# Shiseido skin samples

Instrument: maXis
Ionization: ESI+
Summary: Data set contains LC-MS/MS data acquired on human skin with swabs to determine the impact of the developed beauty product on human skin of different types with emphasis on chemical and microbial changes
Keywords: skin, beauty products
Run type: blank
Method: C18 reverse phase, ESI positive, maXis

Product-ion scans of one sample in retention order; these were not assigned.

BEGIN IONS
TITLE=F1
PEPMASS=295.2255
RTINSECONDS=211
88.989 405
107.085 641
119.090 421
125.011 594
125.095 527
130.030 434
134.106 594
151.119 451
160.070 434
165.131 641
167.057 459
168.056 632
191.087 805
194.990 426
197.157 699
200.104 725
206.944 443
226.121 481
227.081 611
235.125 674
235.170 430
238.087 658
244.978 413
255.091 712
263.139 502
264.137 801
265.138 603
265.294 514
272.155 578
276.155 893
277.210 468
279.228 725
293.136 451
293.167 915
293.206 999
293.247 502
END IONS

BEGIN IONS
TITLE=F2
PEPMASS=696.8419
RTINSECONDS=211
136.074 80
165.053 73
173.132 95
182.081 577
184.083 72
191.036 76
195.146 77
269.114 999
270.111 213
280.051 77
327.133 174
364.979 74
365.195 88
366.141 77
380.011 75
382.189 131
398.205 147
411.222 102
426.196 194
439.219 256
440.218 100
484.199 72
497.241 234
498.243 85
506.775 82
510.213 76
562.781 85
605.323 71
606.296 222
606.817 96
656.344 125
683.310 173
684.327 101
687.834 154
688.337 163
696.851 205
END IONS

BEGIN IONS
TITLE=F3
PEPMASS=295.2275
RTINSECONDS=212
106.996 166
127.076 130
140.040 144
148.038 113
155.089 119
157.052 149
157.098 125
162.045 170
163.119 139
178.090 125
183.087 116
191.094 351
200.099 999
203.088 200
209.104 121
210.092 137
211.064 193
215.133 142
219.069 119
223.104 131
251.090 111
255.094 173
256.135 173
259.169 207
260.795 112
263.148 390
264.759 184
266.008 140
266.967 118
277.204 136
279.048 142
279.230 475
293.122 118
293.175 370
293.207 317
295.231 253
END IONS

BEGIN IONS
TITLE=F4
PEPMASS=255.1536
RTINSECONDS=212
99.010 235
123.116 209
132.968 129
133.019 113
133.100 59
141.101 207
143.059 170
171.033 184
178.165 258
191.140 111
193.120 143
193.961 207
195.081 139
195.137 178
196.086 131
203.103 233
205.012 188
205.060 195
207.110 195
208.174 174
219.075 106
219.120 156
219.212 334
221.067 110
221.094 129
233.096 229
234.174 80
237.084 63
237.116 170
237.182 297
238.040 129
239.116 113
239.152 244
239.200 125
245.107 143
255.156 999
END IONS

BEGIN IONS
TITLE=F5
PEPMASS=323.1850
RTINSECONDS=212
114.092 127
116.059 162
125.059 86
136.983 81
148.119 90
155.018 85
159.047 158
167.110 88
175.159 83
186.077 79
209.150 84
212.021 77
215.090 81
215.137 79
217.089 114
223.152 98
226.831 102
239.139 99
241.104 860
250.181 80
259.121 83
265.079 234
265.142 81
269.155 92
273.149 83
281.159 96
283.089 203
283.198 83
284.090 79
287.161 88
289.177 93
306.287 85
321.169 105
321.199 113
321.243 152
323.183 999
END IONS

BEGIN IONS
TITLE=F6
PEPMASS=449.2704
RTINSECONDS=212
98.975 101
206.066 92
210.966 114
223.024 96
227.135 100
232.859 99
233.016 175
251.150 95
251.967 113
255.089 176
267.160 125
279.089 113
280.016 130
281.083 88
285.096 90
289.308 130
290.057 125
298.099 108
304.066 121
331.124 127
334.856 102
335.189 90
335.217 119
339.961 109
345.138 97
350.074 200
355.121 96
372.146 104
377.184 138
386.959 122
389.121 123
402.216 109
403.069 102
425.221 104
447.282 281
449.272 999
END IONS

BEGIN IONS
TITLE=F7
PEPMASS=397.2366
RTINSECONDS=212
173.129 73
174.991 82
200.102 106
206.121 93
209.108 67
211.124 100
217.042 120
237.087 108
243.047 68
250.870 71
273.092 86
292.124 80
292.267 88
294.929 90
295.118 139
296.141 74
298.064 65
313.205 77
324.277 74
332.129 73
333.060 70
333.199 61
337.126 65
337.313 71
338.173 68
339.221 79
352.920 68
354.142 60
355.072 68
355.128 61
373.013 79
378.262 74
379.148 64
379.231 80
395.220 558
397.239 999
END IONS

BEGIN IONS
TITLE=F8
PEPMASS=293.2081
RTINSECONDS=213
101.061 93
120.968 42
131.034 52
135.118 48
140.043 49
149.044 90
157.050 41
158.053 184
165.008 43
167.054 103
173.082 104
176.109 52
181.126 47
182.089 169
182.125 49
183.091 46
191.096 99
200.099 999
201.096 146
202.091 45
204.135 40
209.105 88
210.091 55
211.014 45
214.132 45
221.102 64
250.097 40
254.135 48
257.160 87
263.144 866
264.143 314
265.141 51
272.151 127
277.213 74
291.197 311
293.210 527
END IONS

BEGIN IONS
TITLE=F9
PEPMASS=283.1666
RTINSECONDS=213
88.990 95
106.999 170
114.093 178
123.077 92
139.110 118
144.043 91
173.007 129
181.009 101
182.083 115
190.106 142
191.046 114
192.095 223
193.014 105
193.118 107
200.106 144
201.128 105
205.156 92
210.134 123
223.125 289
225.187 98
226.190 117
231.068 102
239.114 140
241.105 143
243.098 131
243.117 187
247.069 116
248.166 116
253.132 95
255.153 94
263.138 195
265.076 999
265.185 212
265.245 144
281.147 115
281.175 133
END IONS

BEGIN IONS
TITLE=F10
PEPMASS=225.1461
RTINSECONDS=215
78.015 218
97.064 111
98.058 157
111.078 142
114.092 159
121.098 46
121.914 107
122.104 243
126.105 163
132.040 168
139.068 168
141.089 360
155.058 170
181.040 172
185.060 209
186.158 218
189.121 111
191.142 136
191.182 31
206.116 220
207.082 107
207.171 147
209.114 182
209.141 101
209.155 151
225.148 999
END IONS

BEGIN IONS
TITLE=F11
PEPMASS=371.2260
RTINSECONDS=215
114.091 321
139.076 339
147.047 339
169.126 395
181.123 356
181.163 311
183.113 311
187.095 506
191.089 370
215.111 297
216.072 367
237.086 409
243.087 339
258.127 363
259.163 290
263.041 356
263.141 569
264.143 705
275.105 297
277.022 353
290.189 339
309.212 734
314.216 325
321.240 342
335.205 510
336.202 286
342.167 328
342.208 412
353.211 999
354.190 318
354.222 807
355.074 332
369.166 311
369.209 349
369.308 356
371.226 604
END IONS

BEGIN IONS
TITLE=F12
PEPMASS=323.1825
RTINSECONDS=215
101.058 247
125.020 230
136.076 210
143.996 230
155.018 257
161.013 267
173.005 517
176.819 210
179.021 247
181.163 245
185.158 220
200.099 420
205.085 309
207.101 232
211.165 267
221.073 391
223.097 242
229.125 220
234.129 242
235.130 213
237.090 309
239.090 280
239.119 265
241.105 999
245.112 272
249.148 311
265.078 819
267.100 208
271.179 373
283.090 705
283.151 475
287.170 514
303.110 240
321.164 255
321.270 245
323.183 987
END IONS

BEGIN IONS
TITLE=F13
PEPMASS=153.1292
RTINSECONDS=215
136.077 135
153.128 999
END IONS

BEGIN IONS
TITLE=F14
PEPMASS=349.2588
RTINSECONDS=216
107.049 43
111.086 46
131.060 50
132.995 47
155.031 107
171.014 278
172.011 97
179.100 59
181.094 58
182.110 58
187.031 56
200.100 55
213.085 58
223.118 242
224.121 59
237.143 51
237.177 88
239.115 287
240.121 45
241.111 43
275.161 59
280.233 45
289.183 46
305.106 60
307.144 82
307.214 999
307.285 54
308.211 151
309.216 50
311.171 49
313.096 49
319.117 48
323.118 47
324.099 43
347.187 220
349.259 585
END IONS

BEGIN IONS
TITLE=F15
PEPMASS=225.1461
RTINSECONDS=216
85.069 293
121.107 250
129.087 211
137.095 158
146.025 179
163.029 261
170.101 219
176.060 177
182.042 343
183.019 285
189.162 182
201.063 253
207.047 50
209.156 182
209.198 200
211.008 187
225.148 999
END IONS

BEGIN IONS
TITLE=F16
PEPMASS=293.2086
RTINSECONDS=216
105.068 73
116.006 84
116.969 56
131.036 68
132.031 53
132.957 47
140.042 63
149.048 232
158.052 246
159.055 70
164.079 63
168.056 47
173.082 49
182.087 129
186.993 47
191.093 363
191.195 78
200.099 999
201.098 92
202.102 67
205.090 54
210.155 60
219.079 67
230.104 54
255.089 60
255.234 49
257.156 66
259.207 47
263.141 718
264.156 109
272.145 146
275.267 54
277.224 56
291.161 50
291.202 73
293.209 399
END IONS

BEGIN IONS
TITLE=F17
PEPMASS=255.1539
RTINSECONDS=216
97.066 754
109.101 291
116.105 856
121.101 782
123.122 500
132.052 555
135.114 532
141.086 504
150.061 403
159.020 375
163.121 597
167.107 486
170.989 504
177.014 338
180.071 384
192.195 574
195.139 338
197.014 305
203.060 305
203.181 403
208.053 388
209.118 287
209.137 319
211.026 384
228.997 310
234.068 426
234.120 467
237.052 273
237.088 865
237.147 259
237.185 999
237.221 291
238.192 472
239.143 490
253.144 412
END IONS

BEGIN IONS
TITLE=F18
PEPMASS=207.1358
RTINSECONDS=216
86.994 190
97.016 412
101.023 98
135.116 141
139.062 279
163.024 147
165.058 118
166.020 164
167.024 222
175.148 202
189.165 193
191.130 233
194.079 271
207.133 999
END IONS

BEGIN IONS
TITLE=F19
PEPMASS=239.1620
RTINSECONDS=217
85.031 347
85.066 258
95.040 286
97.062 227
97.995 673
99.082 317
123.114 277
125.007 258
127.089 212
136.971 227
139.037 301
140.045 550
145.132 378
149.047 255
153.153 298
157.051 307
158.051 978
161.010 295
163.149 565
167.058 375
168.065 270
182.089 572
183.150 224
189.093 270
191.099 280
193.045 234
193.161 209
197.010 270
197.052 255
200.098 741
209.104 298
221.192 255
222.094 360
223.066 194
223.169 609
239.162 999
END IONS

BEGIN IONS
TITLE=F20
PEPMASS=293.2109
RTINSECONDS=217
101.060 73
106.999 44
116.004 77
141.054 49
149.047 49
153.006 48
158.053 296
169.984 41
174.140 41
180.131 41
190.113 42
191.094 254
191.169 43
191.185 50
193.082 41
198.134 53
200.100 999
201.098 265
209.107 76
223.141 51
226.947 56
249.106 66
249.131 48
250.100 53
252.107 47
256.131 53
257.153 83
262.181 47
263.142 829
264.141 199
272.143 130
273.149 63
275.256 66
291.148 55
291.198 86
293.208 594
END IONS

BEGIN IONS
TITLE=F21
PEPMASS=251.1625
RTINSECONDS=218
85.038 110
101.060 132
111.047 84
117.089 100
137.085 116
140.105 80
150.047 130
163.026 164
165.092 33
167.014 36
167.035 95
167.062 84
169.110 72
173.099 55
179.106 105
181.035 99
181.098 156
185.154 87
187.129 78
192.091 152
193.052 166
198.010 96
200.107 140
211.132 140
217.074 78
218.104 83
218.129 97
220.128 58
227.168 59
230.119 119
231.123 76
232.078 29
235.161 62
239.056 95
244.964 74
251.164 999
END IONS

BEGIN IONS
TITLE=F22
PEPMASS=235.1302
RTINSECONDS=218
81.077 108
85.065 151
105.017 100
116.976 138
117.090 100
125.069 79
133.047 128
139.114 364
147.109 187
157.125 144
164.099 223
164.175 21
171.112 36
172.999 162
175.078 164
178.032 87
179.024 131
183.086 138
193.058 159
194.038 59
197.155 90
210.024 82
211.010 221
214.098 162
219.071 129
220.164 85
223.064 108
235.128 999
END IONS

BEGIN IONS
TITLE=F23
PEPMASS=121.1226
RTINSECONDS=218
79.074 67
84.091 59
84.957 66
103.110 684
104.116 111
121.122 999
END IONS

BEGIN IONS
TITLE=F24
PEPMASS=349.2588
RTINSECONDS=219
98.979 79
115.107 75
153.009 66
155.021 111
171.016 396
173.010 61
193.097 53
205.107 68
206.030 74
208.084 80
221.100 109
223.117 120
229.111 67
237.097 90
239.113 228
240.116 82
247.124 60
255.086 55
276.160 65
283.088 67
289.202 53
291.122 84
293.147 52
295.162 62
297.229 54
307.147 69
307.212 925
308.212 206
309.201 65
310.152 57
319.058 66
319.731 82
323.151 58
329.211 53
347.180 226
349.258 999
END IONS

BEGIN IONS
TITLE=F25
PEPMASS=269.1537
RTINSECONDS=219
95.049 235
111.006 315
114.091 956
115.095 280
138.097 331
155.034 307
160.045 291
168.106 374
168.986 216
179.079 227
187.998 214
197.084 267
197.103 299
200.027 222
200.064 232
200.107 267
204.108 323
205.075 259
209.066 256
231.087 254
232.171 248
233.149 246
237.093 406
247.014 238
247.154 238
249.147 219
250.113 270
251.164 280
251.200 999
252.212 251
253.166 224
253.216 427
261.126 256
267.196 310
267.231 224
269.158 839
END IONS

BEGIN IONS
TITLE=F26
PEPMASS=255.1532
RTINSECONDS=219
86.058 479
93.067 301
95.015 402
97.068 597
99.082 757
111.117 443
137.051 491
144.036 680
147.116 603
149.135 301
154.012 402
154.992 384
157.070 443
163.072 473
163.150 331
164.117 491
175.088 597
178.132 668
189.085 390
193.204 615
195.131 437
195.174 402
196.139 686
197.115 993
201.064 662
203.054 378
215.023 449
215.112 378
217.109 384
219.210 532
221.163 301
226.185 449
234.969 473
237.187 999
245.105 402
END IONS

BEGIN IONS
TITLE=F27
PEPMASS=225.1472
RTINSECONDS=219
84.958 73
85.961 179
91.055 190
109.100 194
114.091 572
123.117 188
124.008 209
133.097 173
136.062 252
159.968 190
167.082 226
175.073 199
182.050 147
182.103 188
184.030 239
184.073 211
185.103 81
185.154 117
201.043 87
205.104 213
207.134 228
209.118 177
209.162 156
209.217 188
218.107 38
225.149 999
END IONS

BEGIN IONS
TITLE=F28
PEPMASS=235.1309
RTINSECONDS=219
97.100 129
113.065 113
115.078 101
121.100 84
125.098 116
129.089 84
130.029 151
133.018 108
139.111 44
145.149 77
146.082 29
161.086 94
162.076 132
163.959 50
173.972 145
177.001 23
179.103 85
191.032 80
197.103 40
199.167 222
200.210 50
208.061 136
210.031 135
224.106 107
227.120 44
235.130 999
END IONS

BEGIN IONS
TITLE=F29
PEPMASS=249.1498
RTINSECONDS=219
109.099 120
113.137 140
115.075 171
135.113 182
136.072 745
137.101 200
149.046 136
153.131 126
154.081 107
155.144 138
156.085 103
164.004 178
165.004 217
165.181 49
168.983 39
171.142 83
189.007 136
207.104 394
209.107 103
215.140 229
217.155 186
219.078 248
229.795 81
231.133 140
249.148 999
END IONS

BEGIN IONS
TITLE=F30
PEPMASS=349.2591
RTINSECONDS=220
96.985 47
115.076 40
135.020 39
135.079 39
137.005 96
143.068 38
152.999 64
155.018 37
161.077 36
170.090 48
171.015 173
175.023 36
189.029 74
200.054 64
223.123 135
231.090 36
237.177 57
239.110 228
245.101 48
248.120 38
259.971 46
265.042 36
289.199 68
295.176 82
297.184 55
303.149 47
307.213 725
308.149 44
308.224 82
309.159 41
309.207 67
310.036 54
312.229 40
322.133 45
347.183 90
349.257 999
END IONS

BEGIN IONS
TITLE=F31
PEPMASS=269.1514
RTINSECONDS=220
95.085 285
99.046 317
107.085 299
109.102 383
114.088 278
121.126 415
123.115 334
130.079 306
139.036 317
141.095 563
145.016 366
149.047 341
155.073 281
167.020 239
171.081 278
178.057 366
181.131 299
184.208 257
191.147 246
200.102 805
206.129 327
209.158 274
211.128 506
211.209 250
217.135 295
237.085 461
244.038 285
248.084 436
250.148 373
250.169 281
251.198 869
255.097 383
255.744 362
257.166 330
267.154 999
267.186 584
END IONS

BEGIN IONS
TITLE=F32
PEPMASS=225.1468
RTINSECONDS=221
95.046 43
97.105 341
107.046 114
108.087 225
114.090 559
137.093 220
137.133 192
139.069 200
141.053 192
143.065 162
163.016 210
163.077 293
165.129 129
183.041 170
184.030 245
184.099 278
189.161 250
191.143 172
203.101 180
207.020 210
207.164 218
208.026 172
209.149 243
209.188 172
211.100 177
215.081 250
223.194 126
225.148 999
END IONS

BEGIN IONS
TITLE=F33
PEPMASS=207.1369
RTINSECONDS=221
147.053 430
149.010 238
152.990 426
153.023 288
165.063 626
165.097 250
171.144 999
189.109 219
203.095 158
END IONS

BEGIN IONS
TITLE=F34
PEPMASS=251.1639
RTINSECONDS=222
85.102 107
117.090 46
125.018 76
139.108 47
140.067 67
149.047 21
150.979 23
152.074 70
166.071 62
171.137 67
172.148 24
179.084 127
179.103 44
181.043 85
191.021 59
191.174 53
201.042 72
201.122 123
207.139 46
208.009 70
211.128 43
211.150 79
216.155 46
217.075 57
221.121 88
224.234 78
234.149 31
234.927 79
235.129 46
240.107 80
249.145 20
249.194 79
251.161 999
END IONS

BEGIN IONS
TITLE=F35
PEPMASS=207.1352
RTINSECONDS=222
105.034 272
115.006 243
116.948 227
147.992 243
153.128 170
165.063 224
167.058 227
187.004 256
188.929 215
191.178 150
192.125 67
192.807 125
202.880 279
207.134 999
END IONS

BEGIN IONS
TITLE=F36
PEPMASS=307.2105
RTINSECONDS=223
95.088 39
152.095 34
153.005 121
156.020 43
171.014 199
172.011 34
177.167 34
205.010 36
207.056 33
216.108 30
219.085 37
220.068 38
223.127 35
224.125 31
226.085 28
235.080 34
237.085 41
237.104 37
238.158 38
239.114 184
240.118 60
242.951 33
247.069 40
249.139 33
253.215 29
255.093 51
256.155 30
265.076 251
265.134 37
270.193 53
271.163 57
283.088 132
283.141 33
284.091 72
305.172 143
307.210 999
END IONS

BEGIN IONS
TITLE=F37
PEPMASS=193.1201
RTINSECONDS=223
106.065 70
107.087 119
109.122 135
115.007 287
116.110 136
116.962 152
117.987 53
123.090 111
139.849 52
157.120 151
163.037 187
175.066 96
175.135 123
177.071 105
193.120 999
END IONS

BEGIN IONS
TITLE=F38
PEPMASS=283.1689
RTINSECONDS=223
87.083 231
107.083 231
140.043 236
156.999 229
165.164 203
168.059 236
168.980 208
171.009 264
180.111 231
183.137 217
191.094 629
192.104 217
199.136 210
200.102 828
201.058 215
220.150 241
222.156 310
223.132 389
227.144 224
231.177 298
241.108 537
242.105 217
245.071 222
247.072 391
247.171 291
255.148 338
263.144 636
265.081 999
265.178 217
266.085 210
266.185 419
272.154 220
273.106 208
281.175 231
281.206 257
281.256 361
END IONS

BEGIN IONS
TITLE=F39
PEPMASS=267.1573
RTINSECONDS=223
113.096 160
114.080 150
121.103 171
123.081 132
127.072 133
145.050 191
153.031 191
153.160 160
155.088 215
157.070 220
169.066 229
171.117 186
173.138 189
174.106 216
177.011 171
177.165 164
181.045 249
182.043 142
194.937 170
203.143 211
204.114 177
205.159 243
208.172 146
210.124 175
211.129 164
215.173 155
231.034 151
231.150 254
233.152 188
246.140 162
248.099 234
249.185 386
251.195 521
255.094 233
265.176 368
267.159 999
END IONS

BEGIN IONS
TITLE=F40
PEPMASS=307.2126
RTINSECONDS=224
107.070 42
111.117 43
121.013 113
137.007 73
153.003 65
155.020 143
158.049 50
163.100 41
171.014 463
171.076 46
172.013 43
173.128 43
181.074 46
193.120 44
200.099 56
211.127 42
213.160 41
223.116 96
227.091 47
233.156 39
239.113 78
240.116 52
247.123 60
265.081 230
265.163 45
266.076 79
271.175 41
283.090 373
284.087 41
289.278 70
290.140 55
291.109 45
291.162 42
298.196 43
305.175 107
307.209 999
END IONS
